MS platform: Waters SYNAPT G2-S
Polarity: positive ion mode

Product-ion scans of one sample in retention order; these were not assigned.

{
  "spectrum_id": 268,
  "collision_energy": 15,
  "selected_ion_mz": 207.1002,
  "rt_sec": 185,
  "peaks": [[105.0694, 100], [177.0620, 75], [133.0470, 71], [153.0527, 69], [153.0574, 68], [130.0708, 65], [120.0509, 63], [205.0799, 61], [150.0385, 55], [132.0465, 53], [148.0514, 51], [193.1001, 51], [163.0455, 47], [167.0277, 43], [148.0850, 43], [120.0854, 41], [100.9573, 39], [123.0252, 39]]
}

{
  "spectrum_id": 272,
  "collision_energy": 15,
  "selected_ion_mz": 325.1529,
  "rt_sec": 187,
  "peaks": [[209.8751, 100], [227.8829, 46], [237.1643, 36], [139.1099, 27], [121.1009, 25], [210.8718, 24], [149.0960, 24], [192.1022, 22], [194.9022, 20], [315.1224, 20], [287.1147, 18], [240.0986, 18], [184.0863, 16], [186.0823, 16], [167.1045, 15], [234.8697, 15], [155.0868, 14], [170.0283, 14]]
}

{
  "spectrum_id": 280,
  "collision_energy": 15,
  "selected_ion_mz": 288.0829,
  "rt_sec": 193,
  "peaks": [[274.1077, 100], [158.0861, 84], [243.1094, 80], [229.0961, 69], [201.0795, 67], [151.0435, 65], [196.0793, 64], [161.0992, 55], [157.1001, 54], [271.1091, 51], [161.0304, 49], [217.0749, 46], [243.1158, 45], [117.0697, 43], [195.0847, 41], [134.0369, 40], [169.0562, 40], [182.0743, 40]]
}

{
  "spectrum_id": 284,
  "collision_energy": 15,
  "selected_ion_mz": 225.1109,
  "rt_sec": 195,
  "peaks": [[131.0694, 100], [198.0238, 83], [158.0707, 81], [119.0490, 78], [118.0630, 76], [144.0810, 76], [181.0780, 76], [197.0852, 74], [159.0807, 71], [103.0558, 67], [149.9053, 62], [181.0142, 60], [180.0979, 57], [111.0345, 55], [171.0834, 52], [127.8598, 50], [184.9937, 50], [214.0585, 50]]
}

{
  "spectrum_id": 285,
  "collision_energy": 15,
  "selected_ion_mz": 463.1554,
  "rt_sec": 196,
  "peaks": [[289.1438, 100], [287.0545, 91], [287.1275, 62], [303.0540, 48], [278.0990, 37], [288.0514, 31], [130.0636, 31], [436.1364, 29], [195.0166, 27], [271.0723, 26], [291.1486, 26], [116.9993, 23], [147.0452, 23], [186.1127, 22], [118.9688, 22], [169.1339, 21], [173.0959, 21], [198.0013, 21]]
}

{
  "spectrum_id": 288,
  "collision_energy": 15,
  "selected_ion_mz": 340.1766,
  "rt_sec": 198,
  "peaks": [[340.1786, 100], [144.0810, 84], [199.1425, 72], [290.7855, 69], [306.7405, 67], [198.0232, 64], [277.0867, 59], [105.0714, 57], [190.8706, 50], [303.9844, 48], [140.9594, 45], [216.0245, 45], [237.0606, 42], [225.9776, 41], [230.0831, 41], [123.9362, 39], [232.9971, 38], [132.0453, 37]]
}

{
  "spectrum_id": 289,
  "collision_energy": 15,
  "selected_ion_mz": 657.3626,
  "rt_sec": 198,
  "peaks": [[657.3632, 100], [370.0503, 3], [574.7776, 3], [356.7285, 3], [521.5330, 2], [176.0674, 2], [309.0108, 2], [346.1058, 2], [529.2454, 2], [221.0021, 2], [260.8194, 2], [121.0257, 1], [286.0470, 1], [481.0674, 1], [500.7638, 1], [380.0738, 1], [584.8075, 1], [180.1086, 1]]
}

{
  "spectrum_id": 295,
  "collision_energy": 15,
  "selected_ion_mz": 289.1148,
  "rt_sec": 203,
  "peaks": [[289.1154, 100], [115.0543, 47], [167.0174, 37], [189.0910, 30], [253.1122, 26], [202.0812, 25], [134.0985, 24], [159.9977, 24], [211.0761, 24], [154.0046, 23], [270.0270, 23], [158.0572, 22], [216.9228, 20], [108.0633, 19], [205.2613, 19], [254.9584, 18], [132.0152, 17], [200.0719, 17]]
}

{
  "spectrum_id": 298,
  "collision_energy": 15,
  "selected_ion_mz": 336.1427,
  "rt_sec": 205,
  "peaks": [[105.0713, 100], [231.0642, 55], [224.0958, 52], [218.0065, 48], [286.1244, 48], [126.9718, 47], [115.0523, 44], [224.1040, 42], [278.1209, 40], [175.9920, 39], [147.9960, 37], [212.0441, 36], [130.0788, 35], [202.0379, 33], [222.1129, 32], [109.9817, 31], [147.0477, 30], [220.0416, 30]]
}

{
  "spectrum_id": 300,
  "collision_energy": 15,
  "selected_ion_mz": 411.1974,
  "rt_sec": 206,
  "peaks": [[235.1666, 100], [411.1988, 23], [236.1697, 23], [235.1601, 18], [177.1275, 13], [311.0580, 13], [312.0572, 11], [273.7825, 11], [107.0848, 10], [298.3263, 10], [374.3011, 10], [343.6873, 10], [385.1047, 10], [181.0507, 9], [374.7595, 9], [304.6977, 8], [199.0195, 8], [182.0592, 8]]
}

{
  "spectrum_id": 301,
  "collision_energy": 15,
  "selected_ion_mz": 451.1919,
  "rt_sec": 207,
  "peaks": [[275.1601, 100], [203.0695, 48], [274.1438, 40], [162.9848, 24], [137.0591, 23], [115.0537, 20], [235.0062, 18], [204.0767, 17], [182.9939, 15], [231.1500, 14], [293.1424, 13], [180.9945, 12], [253.0118, 11], [204.0708, 11], [208.0199, 11], [276.1632, 10], [122.9752, 10], [413.2646, 10]]
}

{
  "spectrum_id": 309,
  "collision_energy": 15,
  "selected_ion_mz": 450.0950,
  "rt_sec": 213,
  "peaks": [[275.1606, 100], [276.1574, 43], [231.1501, 36], [259.1453, 22], [211.0196, 22], [277.1732, 21], [277.1367, 20], [413.2688, 20], [118.0673, 19], [276.1667, 18], [277.1443, 15], [140.0696, 15], [220.0798, 14], [392.8685, 14], [247.0349, 14], [353.3068, 14], [258.1119, 12], [369.2913, 12]]
}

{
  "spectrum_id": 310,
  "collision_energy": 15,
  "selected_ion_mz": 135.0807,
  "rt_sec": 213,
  "peaks": [[134.0364, 100]]
}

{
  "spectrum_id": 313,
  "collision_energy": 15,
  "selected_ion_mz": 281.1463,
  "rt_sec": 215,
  "peaks": [[133.0996, 100], [281.1429, 95], [121.1396, 83], [109.0648, 74], [153.0711, 69], [223.0629, 66], [231.0920, 63], [122.9756, 62], [212.9312, 55], [279.0873, 55], [134.0961, 54], [259.2769, 51], [119.0189, 49], [169.1025, 49], [240.0987, 49], [133.9103, 48], [110.9870, 46], [179.0401, 46]]
}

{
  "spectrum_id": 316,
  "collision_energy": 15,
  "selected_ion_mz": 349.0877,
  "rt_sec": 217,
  "peaks": [[133.1036, 100], [131.0885, 82], [145.0349, 70], [217.0896, 70], [316.2602, 68], [121.0628, 67], [245.0102, 67], [270.0923, 65], [121.0768, 63], [137.1259, 63], [276.1162, 63], [119.0861, 58], [175.1001, 58], [135.0549, 56], [161.0956, 56], [204.8295, 56], [117.0587, 54], [307.1735, 54]]
}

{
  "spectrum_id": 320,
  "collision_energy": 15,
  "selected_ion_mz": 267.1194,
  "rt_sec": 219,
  "peaks": [[189.0904, 100], [161.0957, 63], [165.0537, 61], [175.1143, 49], [143.0830, 47], [147.0442, 42], [203.1062, 40], [151.0384, 38], [149.0955, 36], [133.1042, 32], [185.0971, 29], [130.0510, 27], [128.0649, 26], [121.0680, 25], [147.1161, 20], [170.0593, 20], [130.0792, 19], [149.0631, 17]]
}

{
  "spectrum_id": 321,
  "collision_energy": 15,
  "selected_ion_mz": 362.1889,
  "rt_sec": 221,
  "peaks": [[261.0793, 100], [233.0826, 78], [197.0910, 77], [345.1524, 49], [130.0413, 48], [135.0101, 48], [293.8049, 46], [193.0509, 44], [305.0627, 40], [179.8868, 39], [187.0463, 39], [132.0829, 38], [129.0729, 36], [244.1009, 35], [323.0739, 35], [277.0723, 34], [147.0132, 32], [215.0731, 31]]
}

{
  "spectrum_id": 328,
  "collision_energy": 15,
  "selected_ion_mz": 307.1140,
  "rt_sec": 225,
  "peaks": [[209.8729, 100], [250.8983, 35], [227.8865, 29], [210.8783, 20], [207.8767, 20], [188.0830, 16], [154.0191, 15], [137.0466, 13], [249.9094, 12], [211.8748, 11], [250.9040, 11], [236.1718, 10], [166.0845, 10], [213.1640, 10], [206.0629, 10], [120.0833, 9], [203.1128, 9], [253.8067, 9]]
}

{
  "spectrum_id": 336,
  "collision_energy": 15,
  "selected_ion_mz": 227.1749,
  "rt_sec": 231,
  "peaks": [[208.9319, 100], [132.9032, 75], [139.9481, 67], [171.1204, 63], [133.0993, 57], [149.9066, 57], [184.0734, 56], [203.1691, 55], [139.0859, 48], [180.9175, 47], [210.1657, 47], [173.9308, 47], [214.0010, 44], [185.9806, 43], [108.0683, 41], [165.0962, 37], [132.9080, 35], [130.0713, 33]]
}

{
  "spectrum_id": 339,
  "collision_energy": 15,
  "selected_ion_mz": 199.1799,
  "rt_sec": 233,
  "peaks": [[155.0896, 100], [162.9382, 84], [117.9329, 74], [185.0955, 74], [170.0957, 71], [121.0666, 65], [116.9335, 58], [128.0490, 58], [132.0454, 57], [123.0241, 55], [157.1032, 55], [132.9032, 54], [128.0595, 52], [144.0941, 48], [159.1082, 45]]
}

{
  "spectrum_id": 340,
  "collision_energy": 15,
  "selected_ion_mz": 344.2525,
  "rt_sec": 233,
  "peaks": [[219.2392, 100], [220.1317, 78], [254.1537, 76], [240.0641, 72], [186.1149, 70], [181.0995, 69], [209.0615, 63], [203.0181, 61], [288.8022, 60], [169.1030, 55], [182.9808, 55], [123.9605, 51], [130.0498, 51], [221.1381, 46], [164.9418, 46], [154.0755, 43], [248.0026, 43], [113.0606, 40]]
}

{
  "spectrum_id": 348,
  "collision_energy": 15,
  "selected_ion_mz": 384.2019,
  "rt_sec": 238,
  "peaks": [[384.2029, 100], [189.8889, 11], [382.1192, 11], [108.0445, 9], [173.1169, 8], [277.8129, 8], [309.1016, 7], [275.8721, 7], [290.0955, 7], [199.0239, 7], [215.0480, 6], [232.0310, 6], [159.0297, 5], [171.8345, 5], [283.1328, 5], [362.2242, 5], [149.0604, 5], [167.0170, 5]]
}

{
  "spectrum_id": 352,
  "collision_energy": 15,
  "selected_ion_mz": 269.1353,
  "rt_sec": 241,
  "peaks": [[146.1082, 100], [141.0699, 79], [114.9486, 75], [235.0193, 67], [195.0763, 62], [149.9078, 60], [167.0753, 56], [137.8693, 51], [211.8865, 50], [141.0478, 49], [143.0861, 49], [184.0562, 49], [147.0450, 47], [151.0740, 46], [119.0487, 46], [116.0468, 44], [133.0972, 44], [149.9969, 44]]
}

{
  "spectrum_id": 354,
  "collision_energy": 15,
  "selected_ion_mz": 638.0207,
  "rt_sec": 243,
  "peaks": [[543.3235, 100], [613.3680, 65], [214.0823, 60], [145.0617, 50], [285.1534, 47], [232.0911, 42], [638.0240, 37], [159.1115, 32], [313.1487, 31], [486.3068, 28], [117.0663, 24], [613.8682, 24], [632.0153, 23], [632.3518, 22], [276.1657, 20], [600.3077, 19], [158.0923, 18], [183.1531, 18]]
}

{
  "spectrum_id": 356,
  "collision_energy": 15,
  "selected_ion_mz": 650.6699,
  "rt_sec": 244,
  "peaks": [[650.6639, 100], [647.0069, 42], [220.1061, 40], [175.1173, 33], [638.6660, 33], [636.6611, 30], [554.7745, 30], [510.5064, 30], [626.4815, 28], [439.1901, 24], [242.0567, 22], [458.7459, 22], [472.2183, 21], [332.1171, 21], [600.9816, 21], [615.9915, 21], [493.2425, 20], [497.3776, 20]]
}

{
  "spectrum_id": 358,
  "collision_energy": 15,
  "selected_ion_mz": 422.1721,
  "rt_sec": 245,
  "peaks": [[247.0963, 100], [374.4338, 42], [166.0853, 42], [249.1154, 38], [180.1060, 38], [301.1155, 30], [298.1055, 29], [105.0693, 27], [259.8004, 27], [205.0955, 26], [180.1011, 25], [247.0882, 25], [119.0868, 24], [131.0750, 22], [180.0095, 22], [159.1138, 22], [345.1880, 22], [219.9802, 21]]
}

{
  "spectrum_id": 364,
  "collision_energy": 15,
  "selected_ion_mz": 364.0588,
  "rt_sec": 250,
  "peaks": [[259.1106, 100], [165.0226, 98], [307.1502, 96], [185.1340, 88], [191.0791, 82], [229.1207, 78], [131.0853, 76], [247.0490, 74], [209.0968, 70], [222.0262, 66], [154.0246, 64], [252.8445, 64], [107.0823, 64], [184.1385, 62], [230.0279, 62], [304.3701, 62], [116.0160, 58], [139.0054, 58]]
}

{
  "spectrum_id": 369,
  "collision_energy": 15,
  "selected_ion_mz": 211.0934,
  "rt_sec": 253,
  "peaks": [[158.0337, 100], [141.0686, 87], [130.9526, 82], [170.9947, 71], [127.0529, 67], [171.0575, 67], [176.9617, 54], [156.9748, 51], [114.9563, 49], [124.0084, 49], [132.9050, 49], [163.0258, 49], [101.9401, 46], [128.0020, 46], [169.9143, 44], [113.0758, 41], [163.9035, 41], [130.9410, 38]]
}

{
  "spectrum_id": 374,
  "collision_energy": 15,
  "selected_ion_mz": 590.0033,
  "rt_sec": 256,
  "peaks": [[159.1138, 100], [403.7126, 89], [114.0916, 78], [228.1299, 77], [297.0837, 65], [259.1424, 52], [391.1304, 50], [541.3648, 49], [469.2505, 48], [209.0867, 44], [552.2791, 44], [320.8508, 43], [352.3410, 42], [420.2388, 41], [266.0608, 40], [207.0478, 39], [160.0746, 37], [470.1949, 37]]
}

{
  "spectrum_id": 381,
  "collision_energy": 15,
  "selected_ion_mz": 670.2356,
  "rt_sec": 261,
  "peaks": [[280.0862, 100], [298.0984, 47], [281.0934, 46], [210.0084, 28], [298.0915, 22], [342.0867, 21], [299.0986, 17], [140.9878, 14], [235.0643, 12], [155.9986, 11], [239.0856, 10], [500.1072, 9], [293.1468, 9], [299.0797, 9], [327.0816, 8], [224.0234, 8], [392.1000, 7], [154.0165, 7]]
}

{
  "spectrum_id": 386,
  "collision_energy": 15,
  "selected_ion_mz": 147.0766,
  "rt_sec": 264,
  "peaks": [[140.7638, 100]]
}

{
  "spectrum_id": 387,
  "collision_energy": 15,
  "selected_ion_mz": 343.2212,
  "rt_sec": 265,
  "peaks": [[343.2240, 100], [343.2185, 47], [112.0397, 24], [258.8326, 19], [125.0262, 17], [224.0958, 16], [207.0702, 14], [181.1048, 13], [189.1247, 13], [108.9626, 12], [205.0955, 11], [299.0459, 11], [139.9948, 10], [141.0175, 10], [157.0720, 10], [181.0789, 10], [213.0589, 10], [180.0716, 10]]
}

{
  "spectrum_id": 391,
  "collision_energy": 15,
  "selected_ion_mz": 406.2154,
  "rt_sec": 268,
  "peaks": [[406.2148, 100], [233.1151, 40], [371.0162, 20], [236.9841, 20], [240.8410, 11], [185.0865, 11], [214.0054, 11], [233.1532, 10], [221.0017, 10], [171.1152, 10], [321.0069, 10], [212.0488, 9], [365.0626, 9], [209.0267, 9], [293.1408, 8], [262.9253, 8], [320.3113, 8], [317.1221, 8]]
}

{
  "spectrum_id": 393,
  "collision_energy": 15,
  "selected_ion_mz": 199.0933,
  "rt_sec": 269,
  "peaks": [[145.1052, 100], [127.0556, 92], [142.0621, 84], [121.0411, 73], [185.0984, 71], [116.9288, 67], [133.9584, 63], [168.0920, 55], [150.0488, 53], [115.0551, 51], [153.0661, 51], [160.0535, 51], [128.0632, 47], [116.9643, 45], [143.0862, 45], [171.0467, 39], [119.9566, 37], [140.0423, 37]]
}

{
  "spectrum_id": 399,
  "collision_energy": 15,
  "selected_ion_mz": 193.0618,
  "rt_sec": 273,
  "peaks": [[153.0716, 100], [118.9224, 63], [160.0415, 61], [165.0685, 57], [115.0528, 51], [151.1092, 50], [111.0427, 43], [114.9333, 43], [154.0107, 43], [110.9776, 36], [113.9642, 33], [105.0699, 32], [137.0494, 30], [167.0721, 30], [111.9441, 28], [148.1205, 28], [193.0633, 28], [113.9431, 26]]
}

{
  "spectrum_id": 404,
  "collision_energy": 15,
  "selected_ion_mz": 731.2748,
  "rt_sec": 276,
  "peaks": [[385.1075, 100], [438.6573, 72], [322.9806, 69], [601.3251, 69], [671.0332, 69], [579.1365, 67], [156.9844, 66], [385.1231, 64], [291.0675, 59], [257.1161, 56], [302.8076, 56], [462.6787, 50], [643.0384, 50], [386.1722, 48], [168.0665, 46], [299.1139, 45], [716.2453, 45], [110.9777, 43]]
}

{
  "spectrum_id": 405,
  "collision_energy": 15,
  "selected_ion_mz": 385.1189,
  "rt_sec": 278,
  "peaks": [[229.8710, 100], [162.0925, 90], [306.1098, 88], [343.0648, 88], [132.0806, 80], [149.1356, 69], [273.9358, 67], [311.1168, 65], [337.8215, 65], [199.0464, 63], [306.0982, 63], [297.0762, 59], [299.1083, 59], [324.2772, 55], [341.1428, 55], [209.0425, 53], [284.7901, 53], [293.1750, 53]]
}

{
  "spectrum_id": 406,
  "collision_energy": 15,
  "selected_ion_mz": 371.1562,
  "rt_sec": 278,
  "peaks": [[235.1329, 100], [316.1519, 52], [292.1381, 37], [153.0901, 35], [171.1129, 33], [252.9661, 33], [189.1285, 31], [135.0244, 30], [229.1624, 27], [234.1516, 26], [197.1213, 25], [141.0179, 25], [328.1473, 25], [264.1408, 24], [206.1511, 24], [252.1568, 24], [239.0569, 23], [161.0952, 22]]
}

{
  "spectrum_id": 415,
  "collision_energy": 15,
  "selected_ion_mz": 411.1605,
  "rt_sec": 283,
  "peaks": [[235.1298, 100], [199.0253, 46], [306.0195, 40], [232.9579, 33], [140.9583, 31], [203.9809, 30], [342.0828, 30], [233.8534, 29], [106.0642, 28], [282.9977, 28], [355.7576, 28], [171.1138, 27], [218.1566, 27], [175.1126, 25], [327.6855, 25], [145.0990, 23], [219.0306, 22], [403.8184, 22]]
}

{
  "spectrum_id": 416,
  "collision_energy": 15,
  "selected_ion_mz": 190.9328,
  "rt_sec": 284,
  "peaks": [[121.1010, 100], [141.0704, 78], [129.0698, 71], [146.0725, 66], [155.0871, 66], [146.1085, 55], [162.0163, 53], [135.0458, 52], [122.1062, 47], [136.8730, 45], [119.0892, 43], [182.0979, 43], [146.0617, 41], [138.0696, 38], [107.0470, 38], [107.0845, 38], [107.0528, 31], [132.0821, 29]]
}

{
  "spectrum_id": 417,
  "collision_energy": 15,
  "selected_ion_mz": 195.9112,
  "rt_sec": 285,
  "peaks": [[173.9221, 100], [124.0506, 90], [113.9630, 77], [106.9469, 71], [165.0257, 56], [108.9607, 54], [139.0706, 54], [141.0705, 54], [122.9479, 51], [143.0868, 39], [115.0161, 37], [183.0606, 37], [141.1216, 36]]
}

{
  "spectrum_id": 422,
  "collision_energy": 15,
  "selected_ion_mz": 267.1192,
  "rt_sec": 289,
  "peaks": [[133.1028, 100], [119.0847, 84], [156.8918, 79], [267.1186, 71], [143.8296, 65], [192.9162, 57], [142.0827, 44], [209.2258, 44], [132.9046, 44], [124.8988, 43], [131.0197, 43], [264.7977, 41], [115.0575, 40], [209.9408, 39], [140.0461, 37], [181.9857, 37], [158.0569, 37], [138.0877, 36]]
}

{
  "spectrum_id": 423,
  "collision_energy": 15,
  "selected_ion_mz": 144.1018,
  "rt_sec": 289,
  "peaks": [[144.0990, 100], [133.0885, 69], [144.1047, 66], [129.0608, 34], [127.0536, 28], [128.0586, 27]]
}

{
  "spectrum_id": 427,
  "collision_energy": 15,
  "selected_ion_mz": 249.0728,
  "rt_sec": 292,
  "peaks": [[149.9068, 100], [132.9055, 58], [167.9153, 27], [150.9141, 24], [190.9318, 17], [107.0484, 15], [173.0614, 13], [133.9122, 12], [134.9046, 11], [151.9081, 8], [148.9227, 8], [205.1620, 7], [207.0470, 7], [150.0907, 7], [120.0834, 7], [168.9233, 7], [204.1109, 7], [169.9210, 7]]
}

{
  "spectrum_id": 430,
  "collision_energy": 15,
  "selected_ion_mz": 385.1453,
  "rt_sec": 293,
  "peaks": [[211.1308, 100], [359.0746, 72], [356.2626, 54], [147.0428, 49], [239.9643, 49], [297.0774, 49], [342.1798, 49], [346.1094, 49], [228.0952, 48], [286.0418, 45], [109.0139, 44], [150.0163, 44], [184.9903, 44], [219.0074, 40], [347.8080, 39], [166.0918, 38], [206.9873, 37], [277.0501, 37]]
}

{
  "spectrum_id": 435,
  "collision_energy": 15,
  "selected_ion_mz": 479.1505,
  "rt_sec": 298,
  "peaks": [[303.0841, 100], [303.1183, 72], [177.0545, 50], [153.0171, 49], [231.0302, 17], [165.0177, 17], [145.0286, 12], [304.0923, 12], [304.1234, 11], [179.0344, 11], [154.0210, 11], [195.0269, 9], [304.0854, 7], [303.1523, 7], [178.0589, 6], [134.0345, 5], [333.0659, 5], [219.0239, 5]]
}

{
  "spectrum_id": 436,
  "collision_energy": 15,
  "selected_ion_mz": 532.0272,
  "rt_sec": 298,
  "peaks": [[356.0005, 100], [265.9471, 84], [315.0019, 82], [324.9804, 82], [332.1092, 72], [312.0910, 71], [325.9842, 55], [358.0002, 55], [275.1308, 52], [416.0250, 52], [215.0019, 50], [265.9542, 48], [355.9882, 47], [352.7518, 45], [471.1537, 45], [145.0201, 44], [120.9766, 43], [417.0259, 42]]
}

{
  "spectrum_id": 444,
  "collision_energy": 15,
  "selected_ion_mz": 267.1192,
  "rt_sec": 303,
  "peaks": [[166.9321, 100], [238.3020, 86], [165.0527, 82], [135.9052, 79], [154.0083, 79], [131.0846, 74], [232.0855, 74], [258.9379, 65], [220.2782, 60], [126.0351, 54], [130.9757, 54], [146.0727, 53], [210.8807, 53], [212.2417, 53], [214.7632, 53], [141.8954, 51], [156.8894, 51], [132.0527, 49]]
}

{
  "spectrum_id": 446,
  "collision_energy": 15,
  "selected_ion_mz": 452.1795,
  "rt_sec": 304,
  "peaks": [[275.1455, 100], [189.0556, 85], [190.0566, 67], [274.1439, 54], [276.1528, 18], [161.0572, 16], [134.0675, 12], [452.1777, 11], [279.1547, 11], [123.0436, 8], [152.1063, 8], [124.0469, 8], [191.0586, 8], [171.0449, 7], [162.0623, 7], [147.0437, 6], [276.1416, 6], [115.0523, 6]]
}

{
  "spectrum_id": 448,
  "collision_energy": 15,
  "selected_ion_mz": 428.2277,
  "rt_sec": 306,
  "peaks": [[180.1014, 100], [304.0805, 92], [306.0951, 53], [174.0897, 47], [391.1217, 34], [132.0837, 27], [307.1013, 27], [192.1013, 21], [298.8022, 20], [218.2760, 19], [232.0987, 19], [352.9544, 17], [220.0947, 17], [289.8653, 16], [109.0658, 16], [174.9731, 15], [186.0922, 15], [246.0779, 15]]
}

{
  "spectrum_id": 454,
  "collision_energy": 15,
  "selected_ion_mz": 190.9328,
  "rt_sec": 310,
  "peaks": [[103.0560, 100], [111.9702, 97], [169.9183, 86], [123.0792, 75], [151.0528, 72], [175.0390, 64], [143.0842, 61], [145.0753, 61], [107.0451, 58], [135.0432, 58], [137.0609, 39], [146.1044, 39]]
}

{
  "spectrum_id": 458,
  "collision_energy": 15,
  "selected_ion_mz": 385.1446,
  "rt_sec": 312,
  "peaks": [[141.9732, 100], [235.9055, 96], [313.9785, 96], [251.8653, 89], [105.0679, 87], [210.1213, 87], [139.9557, 81], [151.9897, 81], [113.9417, 79], [318.0866, 77], [323.1869, 74], [346.9525, 72], [186.0892, 70], [190.8779, 70], [352.1255, 70], [209.0614, 68], [217.0329, 66], [303.1300, 66]]
}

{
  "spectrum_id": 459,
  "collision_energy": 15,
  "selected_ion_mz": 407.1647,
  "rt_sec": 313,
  "peaks": [[233.0257, 100], [231.0938, 24], [187.0372, 20], [218.0039, 20], [131.0486, 16], [231.1384, 16], [163.0218, 15], [193.0302, 13], [132.0537, 13], [103.0556, 12], [233.1139, 11], [200.0689, 11], [235.0428, 11], [213.0918, 11], [133.0649, 10], [274.8915, 10], [188.0304, 9], [199.0406, 9]]
}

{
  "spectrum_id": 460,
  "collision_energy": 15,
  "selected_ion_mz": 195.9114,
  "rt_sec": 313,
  "peaks": [[180.0930, 100], [164.0223, 77], [138.0647, 66], [152.0630, 47], [116.9741, 40], [117.0587, 38], [113.9665, 34], [169.0581, 34], [139.8679, 32], [141.0698, 30]]
}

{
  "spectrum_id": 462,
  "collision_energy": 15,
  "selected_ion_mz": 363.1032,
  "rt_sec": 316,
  "peaks": [[266.0834, 100], [178.1118, 76], [286.9836, 74], [192.2243, 63], [199.0228, 58], [129.0670, 54], [174.8938, 46], [363.1041, 44], [273.1891, 43], [304.7861, 43], [234.9953, 41], [328.9135, 41], [357.1958, 41], [191.0157, 40], [254.2047, 40], [236.2333, 39], [294.0738, 39], [300.8827, 37]]
}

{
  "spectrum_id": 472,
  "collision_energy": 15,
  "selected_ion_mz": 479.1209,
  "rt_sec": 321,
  "peaks": [[303.0885, 100], [479.1237, 52], [153.0207, 25], [303.0955, 24], [165.0226, 13], [304.0915, 10], [109.0340, 7], [285.0835, 6], [191.0701, 6], [121.0316, 5], [190.0303, 5], [259.0972, 5], [321.1032, 5], [420.1895, 5], [306.1307, 4], [191.0339, 4], [359.0428, 4], [232.1295, 4]]
}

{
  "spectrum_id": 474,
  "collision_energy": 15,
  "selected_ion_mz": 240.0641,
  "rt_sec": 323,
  "peaks": [[156.0464, 100], [179.0844, 86], [186.2037, 80], [151.1976, 71], [192.9709, 69], [122.8532, 57], [218.0740, 57], [192.0421, 54], [175.0248, 52], [121.9913, 49], [178.1219, 49], [117.0714, 45], [126.9705, 45], [162.1439, 45], [159.0695, 43], [106.9837, 40], [125.8621, 40], [153.0225, 40]]
}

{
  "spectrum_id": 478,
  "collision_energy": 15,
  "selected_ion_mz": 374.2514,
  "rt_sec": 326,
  "peaks": [[108.0457, 100], [201.1613, 88], [223.0073, 81], [238.1360, 81], [206.8968, 73], [199.0013, 71], [149.0365, 69], [130.0800, 67], [199.0713, 67], [304.8929, 65], [210.0367, 63], [177.0719, 62], [143.0877, 58], [201.0044, 58], [268.0013, 58], [287.0569, 58], [293.7920, 58], [111.0282, 57]]
}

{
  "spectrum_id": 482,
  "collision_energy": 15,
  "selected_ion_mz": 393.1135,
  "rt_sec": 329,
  "peaks": [[217.0852, 100], [279.9842, 51], [217.0781, 46], [327.1739, 40], [254.1518, 37], [308.1288, 33], [149.0207, 33], [179.1394, 30], [166.9772, 29], [340.0219, 28], [187.0762, 27], [236.1526, 26], [268.8535, 26], [387.7248, 26], [178.1673, 25], [263.1415, 24], [123.0811, 24], [274.0982, 24]]
}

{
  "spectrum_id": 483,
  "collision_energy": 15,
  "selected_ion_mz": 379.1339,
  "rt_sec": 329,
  "peaks": [[379.1308, 100], [379.1375, 50], [147.9953, 46], [234.0982, 40], [252.7885, 20], [283.9715, 20], [155.0215, 19], [203.1423, 18], [206.0686, 18], [250.1420, 18], [340.9768, 17], [254.1529, 15], [318.2684, 15], [293.0776, 15], [230.9722, 14], [249.8781, 14], [106.0713, 12], [140.8959, 12]]
}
